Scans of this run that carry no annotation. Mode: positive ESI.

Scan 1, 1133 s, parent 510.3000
# ProductMz|abundance
493.3408|16
492.3354|31
474.3238|3
454.2273|3
369.2717|100
368.2694|20
367.2743|22
247.0473|9
184.0242|14

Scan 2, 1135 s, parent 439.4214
# ProductMz|abundance
422.3279|34
421.2794|21
404.2586|6
403.2910|100
401.2896|3
383.1726|13
379.2446|3
376.3494|4
369.1976|6
365.2052|3
352.2776|9
351.1620|13
315.1549|5

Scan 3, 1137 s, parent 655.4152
# ProductMz|abundance
637.4367|100
599.3077|24
581.3737|10
298.2415|5
259.0982|14
184.0221|5

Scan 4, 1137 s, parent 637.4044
# ProductMz|abundance
637.4075|58
581.3498|16
259.1311|100
203.0503|9

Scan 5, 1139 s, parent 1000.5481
# ProductMz|abundance
983.6196|7
982.6584|9
965.5140|29
833.4786|46
793.3301|17
759.4891|60
741.4094|55
569.2836|9
549.2968|100
475.2334|21
457.2218|7
327.2270|6
265.1796|6

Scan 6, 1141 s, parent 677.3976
# ProductMz|abundance
660.4400|100
659.5873|13
647.4701|4
617.4283|69
377.1832|4
184.0078|8

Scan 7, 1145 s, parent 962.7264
# ProductMz|abundance
945.6927|100
944.5561|6
407.2560|5
405.2255|7
349.2775|4
347.2090|11
291.2341|5
289.0872|12
233.1538|6
231.0751|17

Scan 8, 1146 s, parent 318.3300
# ProductMz|abundance
299.3119|4
108.0896|9
107.0887|36
106.0855|100

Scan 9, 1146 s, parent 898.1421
# ProductMz|abundance
542.1193|4
340.0020|100
177.0895|7
139.1106|14
121.1003|15

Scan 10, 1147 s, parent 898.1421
# ProductMz|abundance
880.9672|12
542.0968|9
524.1025|100
339.9601|12

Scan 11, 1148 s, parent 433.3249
# ProductMz|abundance
433.3202|59
416.2074|6
415.2829|53
403.2851|32
401.1747|8
377.1488|17
363.2101|56
345.2011|3
333.2230|100
320.8713|4

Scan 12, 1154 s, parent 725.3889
# ProductMz|abundance
708.3879|78
707.5289|39
695.5314|7
689.4442|8
669.4341|7
666.4766|23
627.5251|27
365.2317|35
364.2555|43
362.2415|14
361.2799|10
351.3165|100
340.0019|16
333.4150|26

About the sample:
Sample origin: Homo sapiens
Instrument: LTQ Orbitrap Velos
Preparation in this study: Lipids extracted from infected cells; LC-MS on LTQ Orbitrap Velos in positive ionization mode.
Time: 12 h post-infection
Treatment: icSARS-CoV delta ORF6 mutant infection
Method: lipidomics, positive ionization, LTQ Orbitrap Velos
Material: cells
Dose: MOI 5
Strain: 2B4
Dataset: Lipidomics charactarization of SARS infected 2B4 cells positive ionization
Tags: proteomics
